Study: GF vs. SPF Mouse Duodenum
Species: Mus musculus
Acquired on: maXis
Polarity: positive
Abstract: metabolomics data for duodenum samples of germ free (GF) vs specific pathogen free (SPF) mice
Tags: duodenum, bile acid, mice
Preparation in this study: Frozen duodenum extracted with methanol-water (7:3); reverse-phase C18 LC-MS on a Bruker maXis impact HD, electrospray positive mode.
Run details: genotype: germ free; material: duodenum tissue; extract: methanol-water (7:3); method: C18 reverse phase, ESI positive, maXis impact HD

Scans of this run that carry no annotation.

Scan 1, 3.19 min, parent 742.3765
mass|rel. int.
183.148|18.1
211.142|23.0
212.104|16.5
213.125|20.0
230.114|27.1
270.108|17.8
300.158|15.6
302.138|23.5
325.187|70.2
367.118|16.6
384.144|17.8
397.232|15.5
399.188|24.6
415.218|17.0
440.248|100.0
483.226|17.1
511.298|18.5
512.274|20.0
540.293|18.0
558.254|33.6
559.256|31.3
564.776|15.3
608.307|21.3
626.311|61.9
627.311|29.0
628.318|18.8
724.353|22.8
742.374|31.1

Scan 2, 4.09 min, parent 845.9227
mass|rel. int.
86.100|8.7
137.025|8.6
187.105|7.5
204.084|8.6
214.080|7.5
229.162|9.1
244.128|100.0
245.132|11.7
302.198|7.5
332.147|8.9
356.683|8.1
357.212|11.3
526.274|7.9
529.247|8.5
530.301|9.0
541.297|8.0
554.274|8.5
586.870|11.1
636.009|10.3
667.825|9.9
677.890|9.0
697.364|8.7
720.226|8.0
771.240|8.1
772.886|7.6
827.575|8.0
843.420|8.3
843.533|8.9

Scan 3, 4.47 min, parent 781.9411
mass|rel. int.
83.110|7.4
126.019|15.0
226.782|7.2
335.150|6.8
362.046|7.6
456.257|7.1
462.263|12.5
463.268|7.1
477.015|6.9
478.260|100.0
479.268|21.9
480.279|62.5
481.273|25.6
482.284|10.1
496.274|80.8
497.271|42.3
498.283|19.0
499.285|8.2
514.284|35.5
515.287|23.6
516.288|13.9
518.248|11.3
520.269|8.4
532.293|37.2
536.266|24.2
539.275|8.2
613.197|6.9
681.844|7.1

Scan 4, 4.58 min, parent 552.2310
mass|rel. int.
47.950|8.8
96.091|8.6
110.069|19.0
112.087|8.7
113.059|8.7
120.064|8.5
121.078|8.1
126.024|8.3
131.090|9.1
148.006|14.0
178.013|9.1
184.076|8.3
229.129|8.5
244.137|8.9
295.214|8.5
332.172|8.7
353.244|11.8
409.229|14.5
451.233|8.6
478.285|9.8
479.254|8.2
510.312|8.6
516.254|8.6
517.211|10.0
534.219|11.2
536.240|21.8
544.227|8.7
552.229|100.0

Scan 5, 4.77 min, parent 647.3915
mass|rel. int.
86.104|12.3
97.031|14.4
126.034|14.0
130.081|11.9
132.100|11.9
147.074|12.3
157.057|12.5
208.062|22.3
209.132|23.5
213.162|12.8
240.138|11.9
262.131|11.9
267.185|14.2
274.167|18.4
331.126|11.9
337.249|17.4
338.259|21.9
340.209|12.8
352.150|12.8
354.174|20.9
462.267|100.0
463.268|25.9
464.262|12.5
479.243|12.1
480.266|40.1
482.261|13.0
544.348|12.1
557.233|12.1

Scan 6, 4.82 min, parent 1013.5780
mass|rel. int.
91.052|13.4
296.205|12.1
337.261|12.5
342.185|12.5
432.243|15.7
437.198|12.3
462.267|57.8
464.275|13.1
480.272|100.0
481.278|19.0
482.279|17.9
483.214|12.3
498.285|53.2
499.292|16.2
509.303|12.3
514.218|12.9
515.851|12.1
516.296|45.5
522.278|13.8
538.270|17.2
556.234|12.1
577.790|15.5
584.316|12.1
659.381|14.0
742.866|12.5
974.832|16.6
1013.563|18.5
1013.581|14.9

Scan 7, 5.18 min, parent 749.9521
mass|rel. int.
107.083|5.4
149.140|5.0
159.013|5.2
187.102|5.7
188.104|5.3
201.144|5.3
208.059|5.0
235.107|5.2
279.140|4.7
364.152|8.9
382.214|5.3
416.229|5.3
463.270|7.7
464.283|100.0
465.286|49.2
466.283|6.7
467.291|5.4
467.400|5.3
481.253|5.5
482.294|31.2
483.297|14.6
484.288|8.8
500.304|14.0
501.306|9.1
554.304|8.1
614.324|5.6
647.363|5.0
651.842|5.1

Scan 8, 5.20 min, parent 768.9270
mass|rel. int.
126.025|15.6
134.077|15.4
181.050|15.1
185.122|16.7
200.105|18.0
270.078|17.0
276.123|15.4
289.172|14.6
299.203|17.8
302.150|13.5
341.251|15.4
359.267|14.9
464.281|100.0
465.281|42.7
466.313|13.8
467.284|27.1
482.288|24.1
483.309|17.0
485.260|15.9
493.236|17.2
504.266|25.7
521.128|14.9
522.280|83.5
523.283|24.9
530.276|14.3
542.281|20.7
602.259|14.6
736.464|15.9

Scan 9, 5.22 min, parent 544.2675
mass|rel. int.
123.077|10.4
131.094|11.2
149.128|10.9
171.116|14.0
199.153|11.9
224.164|10.9
227.174|10.7
229.194|11.6
251.174|11.6
265.193|16.5
281.237|10.7
287.198|14.7
289.189|10.7
297.137|11.6
308.112|11.6
309.209|11.6
319.240|12.3
344.078|11.9
345.155|10.5
390.981|11.9
391.299|12.1
397.216|11.4
457.143|11.2
464.276|18.9
499.330|11.8
521.143|10.5
526.260|12.5
544.266|100.0

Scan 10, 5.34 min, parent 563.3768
mass|rel. int.
119.090|10.9
147.080|18.1
166.081|13.5
187.108|11.9
192.094|10.9
194.028|12.7
213.171|16.3
220.143|11.5
229.189|10.9
234.114|13.7
245.058|14.5
249.158|11.5
269.187|11.9
274.922|10.9
292.134|14.5
292.257|13.1
298.145|16.3
304.862|12.9
305.185|12.3
318.147|10.9
337.253|14.9
381.383|13.7
399.124|13.1
420.136|13.1
454.241|11.9
485.979|11.3
528.264|12.7
563.375|100.0

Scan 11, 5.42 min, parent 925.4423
mass|rel. int.
84.045|11.7
151.039|10.9
218.090|12.7
244.132|13.7
288.072|11.5
289.119|11.1
316.179|12.7
319.265|12.7
337.334|10.9
340.118|10.9
379.247|10.7
403.217|11.1
427.317|12.7
449.179|12.7
455.148|10.7
613.438|10.9
641.360|12.7
648.123|12.1
679.750|13.5
735.106|10.9
741.317|11.1
766.450|13.5
834.607|10.5
922.013|100.0
922.108|13.5
923.006|47.8
923.078|11.3
923.159|12.7

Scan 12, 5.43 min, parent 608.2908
mass|rel. int.
110.070|16.6
120.081|21.0
121.083|13.5
134.068|18.7
137.079|16.6
148.004|16.6
157.129|14.3
159.029|14.8
167.018|16.6
199.075|15.3
225.109|13.5
264.150|15.9
266.127|13.5
267.108|14.6
295.211|14.3
315.032|13.8
355.195|15.6
355.296|15.6
455.207|15.9
473.251|27.1
504.224|15.9
522.796|17.9
536.728|16.4
549.961|16.1
552.285|15.6
593.293|17.1
605.337|14.8
608.286|100.0

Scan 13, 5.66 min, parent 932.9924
mass|rel. int.
77.919|82.8
86.026|68.9
132.091|71.2
201.085|68.9
211.110|63.2
277.126|56.3
277.175|63.2
290.010|60.9
391.209|62.1
422.335|54.0
470.231|100.0
499.295|83.9
557.060|55.2
581.207|62.1
598.791|60.9
640.404|56.3
675.378|59.8
681.383|64.4
721.812|67.8
746.343|55.2
767.959|62.1
785.081|59.8
803.197|63.2
814.067|56.3
820.683|66.7
824.383|70.1
882.971|57.5
890.079|73.6

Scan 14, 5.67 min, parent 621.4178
mass|rel. int.
101.070|12.6
110.067|12.8
129.101|14.2
133.055|12.3
135.117|14.2
171.074|12.1
187.143|14.6
200.139|12.8
202.939|13.3
233.167|14.6
310.160|12.1
339.151|12.1
341.186|16.1
348.049|13.0
355.210|12.3
360.048|13.0
365.040|14.6
406.032|14.2
425.741|17.7
440.188|13.7
451.082|12.1
455.190|14.2
458.300|14.9
479.068|13.7
490.046|14.4
491.327|16.3
548.973|12.1
621.420|100.0

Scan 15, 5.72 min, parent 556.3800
mass|rel. int.
52.928|14.9
87.051|14.2
88.038|13.8
91.055|15.8
98.040|22.2
112.085|17.8
152.077|13.5
158.072|15.1
158.091|29.6
168.075|12.9
175.120|21.3
175.158|13.5
185.087|20.9
196.068|24.0
213.084|17.6
238.081|14.7
240.235|14.7
255.115|23.8
268.221|22.4
273.217|14.4
299.127|14.0
338.218|14.9
356.162|13.1
388.462|16.7
450.178|16.4
473.960|13.5
504.311|14.2
556.380|100.0

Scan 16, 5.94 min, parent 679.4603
mass|rel. int.
115.963|10.3
118.090|10.9
120.080|8.0
141.102|8.0
142.116|8.3
186.089|8.2
189.155|7.7
196.957|9.2
201.136|7.6
203.105|8.9
206.071|8.0
244.097|7.6
245.186|9.0
303.125|9.6
329.125|8.3
340.132|7.9
377.851|9.5
385.341|9.6
399.191|9.6
416.140|10.3
480.268|9.5
482.248|8.0
485.988|8.2
489.460|8.0
611.072|8.2
618.356|8.5
656.876|8.6
679.458|100.0

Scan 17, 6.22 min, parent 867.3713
mass|rel. int.
86.099|11.4
103.060|12.3
123.082|12.0
142.947|12.8
203.100|50.8
229.135|10.2
262.121|9.8
298.183|10.9
300.201|9.8
329.216|10.4
343.031|9.8
359.252|10.9
360.251|10.4
370.970|9.7
430.206|10.0
437.193|9.8
438.201|9.7
453.168|100.0
454.173|34.6
455.169|26.4
456.769|10.9
479.716|10.0
500.261|17.9
518.070|10.5
552.817|9.8
564.321|17.4
598.352|13.4
696.385|11.4

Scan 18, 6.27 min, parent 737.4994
mass|rel. int.
106.106|10.7
117.089|15.3
120.081|23.0
132.084|15.7
143.121|11.3
146.977|18.0
158.102|11.3
173.128|26.1
175.116|11.1
198.021|14.9
199.176|11.1
200.131|10.5
228.134|13.0
244.215|13.4
258.141|10.9
329.999|11.1
342.232|11.1
343.237|14.0
397.886|11.1
413.201|10.7
424.326|10.7
438.189|13.6
522.777|15.5
545.264|12.3
567.884|10.9
593.147|12.1
620.038|10.7
737.501|100.0

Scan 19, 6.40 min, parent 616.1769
mass|rel. int.
84.090|8.8
104.107|8.7
185.179|12.1
191.184|9.4
197.128|8.7
203.185|11.1
224.960|9.7
260.971|8.7
283.021|9.4
303.268|8.1
337.267|8.1
352.242|8.1
359.170|8.4
363.110|8.2
367.773|9.1
368.181|8.1
383.331|8.8
445.342|10.5
457.231|15.3
516.304|13.7
517.298|13.1
556.376|8.8
557.172|17.1
558.174|8.7
561.390|13.1
581.087|8.7
614.175|13.6
616.176|100.0

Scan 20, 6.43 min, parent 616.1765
mass|rel. int.
110.072|12.8
140.065|11.4
156.005|10.4
199.106|11.6
201.119|13.1
204.110|9.7
272.180|10.2
283.014|16.0
307.167|10.1
311.660|11.4
321.960|9.7
336.115|11.6
337.268|21.2
346.153|11.6
443.353|15.7
444.167|13.6
453.186|10.1
457.227|15.5
497.169|10.2
516.370|9.9
557.166|39.4
558.160|13.6
559.169|17.7
561.380|12.1
574.054|11.6
614.181|11.4
614.236|11.1
616.176|100.0

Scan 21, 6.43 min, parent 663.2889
mass|rel. int.
77.039|22.4
95.088|10.7
116.130|11.7
145.120|9.5
155.009|35.3
197.080|9.5
197.105|11.0
209.228|11.5
211.036|11.4
245.226|10.2
247.057|9.8
261.028|11.0
263.200|10.3
263.246|11.0
293.032|11.5
309.014|12.4
313.287|10.7
337.270|100.0
337.348|10.7
338.276|17.9
340.958|10.8
383.039|9.6
418.219|10.3
454.931|10.7
473.203|11.4
511.778|12.7
639.191|10.3
661.266|13.3

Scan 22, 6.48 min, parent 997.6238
mass|rel. int.
104.106|4.6
133.098|3.0
134.927|2.4
172.192|3.1
184.034|2.5
184.072|53.2
185.074|5.1
245.027|3.0
289.760|2.7
337.276|2.4
361.275|4.6
385.282|2.8
422.367|2.4
482.321|13.2
483.323|4.3
494.326|5.3
502.325|2.8
520.274|3.2
520.339|100.0
520.417|4.7
521.342|35.6
521.410|2.4
522.339|9.0
524.273|4.7
542.324|3.6
543.317|4.8
709.404|3.3
979.378|2.6

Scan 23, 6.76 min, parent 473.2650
mass|rel. int.
105.068|8.0
110.870|9.2
120.968|17.2
136.926|9.0
144.097|8.0
145.996|8.1
164.003|13.0
176.997|8.1
195.005|29.5
223.055|8.0
239.236|13.3
252.925|8.9
313.272|56.0
314.269|11.6
331.209|9.6
353.260|11.7
369.138|9.5
393.169|13.0
415.221|24.7
416.229|11.0
427.300|8.0
427.917|10.7
431.186|13.0
433.232|100.0
433.298|8.4
434.237|12.3
449.206|13.0
467.200|9.0

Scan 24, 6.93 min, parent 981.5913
mass|rel. int.
104.108|14.9
168.197|4.2
184.069|5.1
339.286|9.4
376.319|4.9
438.299|4.6
459.250|4.9
460.237|4.3
462.302|4.2
466.546|4.6
476.391|5.0
480.303|10.3
496.339|25.4
496.421|4.3
497.341|25.5
498.345|13.0
499.341|5.0
502.291|100.0
503.290|19.9
518.318|10.0
522.355|6.2
523.365|7.2
524.324|6.2
532.238|4.4
544.338|19.4
544.455|4.7
545.341|4.2
545.351|6.8

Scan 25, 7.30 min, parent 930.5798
mass|rel. int.
97.101|3.8
163.918|3.5
216.067|3.4
226.114|3.3
259.213|3.4
265.868|3.8
274.141|4.7
286.279|3.3
313.280|3.5
341.304|100.0
342.306|36.1
342.406|4.3
343.079|3.5
343.310|4.2
356.747|4.1
441.682|3.3
464.310|4.6
465.319|5.1
471.239|3.7
471.279|4.2
472.273|3.5
473.163|3.2
482.322|42.5
482.381|4.3
483.326|10.4
484.219|3.2
484.327|4.5
504.322|3.3

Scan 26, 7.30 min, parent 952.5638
mass|rel. int.
136.050|12.5
164.015|18.4
184.074|17.6
242.284|10.3
247.770|13.3
284.161|12.1
294.910|14.6
315.215|12.9
337.165|11.9
341.307|24.6
342.304|13.5
454.355|12.3
461.264|25.0
464.311|11.7
471.251|32.7
472.247|17.6
500.281|10.7
502.283|12.1
503.185|11.5
504.306|100.0
504.371|12.7
505.185|11.1
505.306|40.2
509.294|13.5
564.280|11.3
567.197|12.5
623.627|11.3
794.988|12.1

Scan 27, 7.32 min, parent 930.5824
mass|rel. int.
97.097|5.1
172.198|4.7
216.061|8.8
225.255|4.0
279.862|4.8
337.272|5.5
340.925|4.2
341.306|100.0
341.777|4.3
342.309|28.6
342.862|6.2
343.309|8.7
344.310|5.7
441.231|4.3
464.317|7.7
475.372|4.4
479.290|4.8
482.323|34.9
483.319|11.5
483.359|4.4
484.323|4.2
487.211|4.3
493.246|4.4
499.242|4.6
518.324|4.1
558.370|4.4
662.412|4.1
802.094|4.6

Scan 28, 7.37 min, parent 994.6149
mass|rel. int.
86.096|11.4
121.933|10.6
136.075|11.0
184.073|14.0
265.165|11.8
274.761|11.4
310.301|11.2
341.308|22.2
350.736|12.0
471.247|14.8
472.728|11.2
482.320|22.0
487.282|15.8
504.310|27.0
510.345|10.8
518.320|17.8
524.377|22.8
525.360|19.8
536.235|12.8
546.346|100.0
546.422|10.6
547.352|30.4
548.293|71.8
548.356|11.4
549.299|11.2
550.120|13.6
564.257|13.4
658.402|11.8

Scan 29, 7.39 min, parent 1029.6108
mass|rel. int.
104.107|16.2
184.072|11.9
244.126|10.8
310.300|12.7
339.070|12.3
341.320|13.6
342.302|10.6
443.246|10.6
443.351|11.9
461.265|11.0
464.363|14.2
473.103|10.6
482.321|53.2
487.264|13.1
488.296|10.8
504.303|100.0
505.311|52.1
522.350|10.1
524.363|25.4
525.367|10.6
541.611|13.4
544.353|14.2
546.352|57.5
547.351|23.5
548.295|75.0
548.493|12.9
549.296|35.1
550.305|10.3

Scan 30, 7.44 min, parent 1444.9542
mass|rel. int.
175.943|7.1
268.011|7.6
341.350|5.6
342.298|6.4
385.907|6.1
464.323|4.9
465.339|4.5
472.860|6.3
482.322|100.0
482.405|9.9
483.329|24.5
483.384|4.5
484.328|13.3
487.298|5.4
524.370|10.7
524.407|6.2
525.377|11.3
546.342|10.4
548.348|6.1
948.918|4.9
960.607|4.7
963.641|44.4
964.635|17.9
964.776|5.0
965.667|11.0
966.679|6.1
1071.672|5.5
1149.910|4.7

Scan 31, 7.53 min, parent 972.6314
mass|rel. int.
104.109|9.0
184.071|7.3
185.074|5.5
272.190|6.4
383.195|5.6
392.288|6.2
402.846|5.5
423.316|5.7
436.912|6.4
468.347|6.3
487.282|5.9
490.324|9.4
504.301|6.9
506.346|6.2
524.372|100.0
524.476|8.2
525.380|21.9
525.500|7.6
540.770|6.4
544.349|6.4
545.908|5.6
546.352|18.2
547.359|9.4
574.041|7.6
598.305|6.4
700.281|5.7
898.539|5.7
969.668|7.1

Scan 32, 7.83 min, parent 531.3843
mass|rel. int.
84.969|10.1
96.091|9.2
99.080|7.1
119.081|6.7
123.040|8.2
124.934|8.2
142.931|6.4
143.021|9.2
156.955|6.2
161.030|7.9
176.067|7.8
176.988|8.6
249.183|6.5
253.064|9.8
272.961|6.7
278.722|5.9
341.178|8.8
341.304|9.4
341.345|6.8
343.215|6.2
359.282|7.4
393.280|8.5
446.991|6.7
490.209|6.8
513.267|5.9
528.063|6.2
529.350|6.1
531.383|100.0

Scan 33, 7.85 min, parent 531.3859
mass|rel. int.
115.036|12.9
140.068|19.7
146.978|8.7
151.098|10.3
180.177|9.6
195.007|10.2
208.059|10.9
210.048|8.1
212.980|12.5
251.029|8.3
275.974|10.9
291.242|11.6
297.178|9.4
317.304|12.0
323.081|8.1
343.223|8.7
389.748|9.6
403.317|9.6
416.181|12.2
424.974|10.7
442.853|11.4
443.259|9.4
461.203|10.3
475.181|9.2
488.257|9.0
490.165|8.9
529.357|12.0
531.387|100.0

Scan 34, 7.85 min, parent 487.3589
mass|rel. int.
164.926|9.6
167.990|11.5
169.030|13.2
184.099|12.4
197.019|8.7
201.020|9.6
213.177|12.4
223.058|14.5
224.977|7.5
236.930|10.2
243.074|8.3
247.091|10.7
259.140|8.1
279.905|9.4
293.175|7.7
333.163|8.5
342.270|12.6
345.248|10.2
347.197|11.9
365.287|9.4
367.128|9.4
371.234|9.4
373.229|10.0
420.173|8.3
469.207|6.6
474.116|6.6
485.309|7.9
487.360|100.0

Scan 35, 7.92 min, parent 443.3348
mass|rel. int.
93.068|5.2
95.087|5.6
98.983|4.6
119.042|4.9
123.115|4.4
129.138|4.2
146.104|3.9
147.115|4.2
149.130|4.7
165.059|3.2
189.021|7.1
201.164|3.6
202.059|4.1
205.034|4.2
210.149|3.5
249.093|5.7
261.125|5.3
296.302|3.9
313.267|4.9
314.284|3.2
315.270|3.4
327.171|5.9
338.365|3.6
351.217|4.4
388.012|3.6
401.272|3.3
441.302|11.3
443.334|100.0

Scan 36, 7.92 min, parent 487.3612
mass|rel. int.
82.943|9.6
109.104|11.5
116.072|9.2
118.088|6.5
125.021|6.7
145.939|6.2
169.025|9.0
174.988|8.1
179.037|7.3
180.943|7.0
210.178|7.6
219.007|6.5
245.105|8.1
248.989|8.2
253.011|8.6
257.227|7.5
290.117|11.5
299.186|6.8
337.203|9.5
339.221|6.7
363.281|9.3
367.202|7.3
397.138|8.2
441.226|7.8
446.122|7.0
451.247|6.4
485.428|8.2
487.360|100.0

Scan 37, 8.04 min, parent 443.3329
mass|rel. int.
91.054|11.9
95.051|10.9
95.084|8.2
119.033|11.0
121.072|10.0
127.012|8.1
133.103|10.0
136.074|8.9
169.033|11.7
176.093|11.2
185.823|11.7
197.127|10.3
197.921|10.2
240.878|8.6
269.083|8.8
272.140|10.0
273.253|7.9
286.168|7.7
302.720|8.2
311.741|9.1
312.254|10.7
314.272|17.5
347.215|8.6
355.127|7.9
357.205|8.1
369.153|8.6
410.228|7.9
443.332|100.0

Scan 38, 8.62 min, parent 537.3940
mass|rel. int.
95.088|19.2
104.102|18.1
140.072|15.2
149.014|16.9
176.072|14.9
183.059|14.9
251.045|14.9
307.010|17.5
308.122|13.8
317.173|14.3
327.292|14.3
371.157|14.6
419.231|17.5
435.293|17.2
441.233|15.8
442.215|17.8
489.346|15.2
497.215|15.2
497.278|90.0
498.272|28.9
498.303|15.2
498.331|25.5
498.385|14.3
502.264|15.2
520.208|15.2
533.201|18.6
535.494|16.3
537.391|100.0

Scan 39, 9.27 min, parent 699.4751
mass|rel. int.
63.034|7.8
116.023|6.7
117.087|6.6
123.082|6.1
124.997|6.0
177.140|7.8
184.074|100.0
186.121|11.0
244.175|7.4
255.149|5.8
291.222|5.5
326.883|7.2
339.008|6.1
363.716|8.7
389.269|6.2
448.291|6.5
482.288|5.8
504.684|7.1
518.102|5.1
540.732|6.8
551.057|7.6
559.282|5.1
618.288|5.5
643.380|6.1
644.949|5.5
659.300|5.8
697.454|5.1
699.472|11.3

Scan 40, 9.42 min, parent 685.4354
mass|rel. int.
97.060|5.5
117.087|6.2
144.066|6.5
184.073|26.8
203.123|6.7
204.087|5.6
217.195|6.6
221.133|5.9
266.260|7.3
282.281|6.8
293.305|5.5
312.004|6.8
347.293|6.1
413.298|7.7
424.368|5.5
443.150|7.3
458.360|5.4
465.198|5.6
465.366|5.4
493.312|5.5
552.336|5.4
593.167|7.1
618.297|7.3
619.361|5.7
626.122|6.6
665.459|7.1
674.695|7.2
685.435|100.0

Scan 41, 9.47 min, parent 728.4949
mass|rel. int.
117.093|11.4
157.104|11.8
168.966|12.1
175.133|10.8
184.072|77.6
185.076|10.1
186.126|13.3
215.141|25.8
233.172|19.0
270.968|11.0
273.183|11.8
291.214|12.3
309.947|12.9
364.292|12.5
388.963|10.1
406.140|10.6
474.349|10.8
538.769|10.4
621.341|14.6
685.432|100.0
685.527|10.6
686.436|52.4
687.440|19.2
688.416|10.8
688.828|10.4
704.432|15.0
725.579|18.2
728.489|37.0

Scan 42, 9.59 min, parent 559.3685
mass|rel. int.
138.058|18.1
176.064|12.4
203.134|13.5
217.189|19.5
233.036|14.3
234.178|12.4
252.865|13.7
252.966|15.4
258.970|11.8
273.210|18.1
284.215|19.8
285.315|15.1
295.191|14.3
302.133|11.8
310.882|14.6
344.335|12.4
355.326|14.6
389.167|15.4
405.747|13.2
417.341|13.5
429.370|16.8
432.911|14.8
473.233|15.4
479.855|15.7
531.962|12.4
548.376|12.6
557.402|19.5
559.373|100.0

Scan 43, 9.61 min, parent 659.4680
mass|rel. int.
87.102|11.5
140.072|11.3
176.141|11.7
186.143|15.6
248.136|12.6
261.168|11.1
272.928|12.2
275.971|10.9
299.099|10.7
313.269|10.7
327.231|12.8
355.176|10.7
439.204|30.9
453.342|11.1
478.258|10.7
489.293|17.2
493.457|10.9
495.268|83.9
495.346|12.8
511.391|12.2
521.505|11.3
533.264|16.5
551.327|100.0
552.317|13.3
607.385|58.3
643.192|13.0
656.515|12.6
659.471|89.6

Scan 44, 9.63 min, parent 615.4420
mass|rel. int.
86.093|7.1
97.027|8.0
97.099|8.6
127.054|9.4
133.084|9.1
145.873|6.7
159.139|8.6
170.979|8.8
209.090|9.8
229.207|8.8
233.166|6.8
242.940|8.6
265.107|8.5
273.950|7.3
285.876|9.2
295.149|6.5
305.991|11.2
314.196|6.2
324.948|9.2
326.768|6.5
360.085|7.7
389.253|6.5
424.726|7.4
471.375|8.2
611.795|8.6
612.393|9.1
612.449|6.8
615.443|100.0

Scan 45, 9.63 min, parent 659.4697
mass|rel. int.
97.062|8.8
117.087|8.1
147.115|8.0
154.081|9.4
162.910|7.7
185.891|8.0
221.227|9.6
310.931|8.1
326.839|9.2
353.133|8.8
393.228|8.5
401.052|8.0
402.786|11.6
439.204|23.4
453.343|7.2
459.279|8.1
495.267|100.0
496.270|7.5
499.117|8.3
520.515|15.5
550.846|8.3
551.329|46.1
552.323|7.8
552.495|8.1
569.296|11.3
607.388|36.7
650.610|9.6
659.463|58.2

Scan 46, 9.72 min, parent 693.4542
mass|rel. int.
109.104|8.9
124.036|11.1
169.051|12.1
184.930|9.8
203.046|10.9
264.069|12.1
274.112|10.0
285.822|10.2
323.256|10.2
324.812|9.1
329.248|14.2
349.276|10.4
356.229|9.6
368.321|11.4
437.208|16.5
437.238|9.3
478.249|11.4
505.348|21.1
507.340|8.9
608.382|12.3
645.453|10.2
655.181|8.9
663.452|11.1
664.464|13.0
689.548|10.0
691.462|14.9
691.514|10.9
693.456|100.0

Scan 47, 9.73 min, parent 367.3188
mass|rel. int.
83.087|29.6
111.075|34.0
111.121|45.9
128.114|27.7
135.115|22.0
145.905|44.7
179.183|29.6
182.116|27.7
184.170|42.1
209.127|21.4
222.094|26.4
240.102|37.1
264.256|37.7
268.278|23.3
295.293|35.2
308.185|28.3
324.325|100.0
324.363|39.6
325.332|25.1
327.296|31.4
349.313|23.9
354.094|27.1
367.317|34.6

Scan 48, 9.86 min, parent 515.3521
mass|rel. int.
87.045|13.8
101.059|10.1
172.034|11.3
175.108|13.4
182.049|10.1
186.222|9.5
205.111|12.8
220.956|12.8
256.265|11.1
287.152|7.5
290.893|11.5
307.865|10.7
318.790|10.5
319.244|8.3
329.252|12.5
381.797|9.3
401.037|14.6
403.337|13.8
408.789|10.7
427.165|7.9
455.085|9.3
463.263|7.1
469.324|7.3
469.354|6.3
506.186|9.7
513.368|8.9
513.415|16.8
515.349|100.0

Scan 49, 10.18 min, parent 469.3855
mass|rel. int.
72.996|12.0
81.068|11.7
95.090|11.0
155.950|7.1
174.096|6.1
179.179|6.1
184.077|6.4
198.010|6.1
201.164|5.8
213.043|7.9
239.147|7.6
243.284|5.1
250.254|7.1
267.331|6.4
292.756|4.9
293.025|8.4
312.134|7.1
326.138|10.2
342.787|8.2
356.953|9.9
379.138|6.4
387.224|4.1
391.814|5.8
399.234|7.9
428.414|5.1
467.322|8.7
467.799|8.7
469.383|100.0

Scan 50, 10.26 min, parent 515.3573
mass|rel. int.
82.946|9.9
108.010|13.9
109.106|11.3
110.074|12.2
121.103|12.0
181.969|16.2
184.885|12.6
184.912|14.9
193.057|13.0
207.046|11.6
274.797|9.9
275.024|11.8
283.256|13.4
291.805|11.3
301.146|9.9
303.971|10.3
355.832|9.2
381.799|15.6
411.281|10.1
426.787|23.7
427.285|12.2
447.286|9.5
458.207|12.2
459.248|12.8
472.814|11.6
512.510|11.6
513.410|17.7
515.352|100.0

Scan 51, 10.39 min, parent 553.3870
mass|rel. int.
125.079|9.4
142.938|10.9
175.019|10.7
183.215|12.4
185.891|8.8
193.110|12.6
216.917|13.0
239.148|9.6
242.852|13.2
249.199|11.1
278.895|8.8
282.817|10.1
283.167|12.4
284.808|12.4
300.335|10.1
302.209|10.5
314.277|9.6
371.238|9.6
407.849|9.0
426.812|12.2
441.369|9.4
473.307|10.1
492.985|9.9
537.262|10.9
550.630|38.6
551.363|18.4
551.637|16.6
553.389|100.0
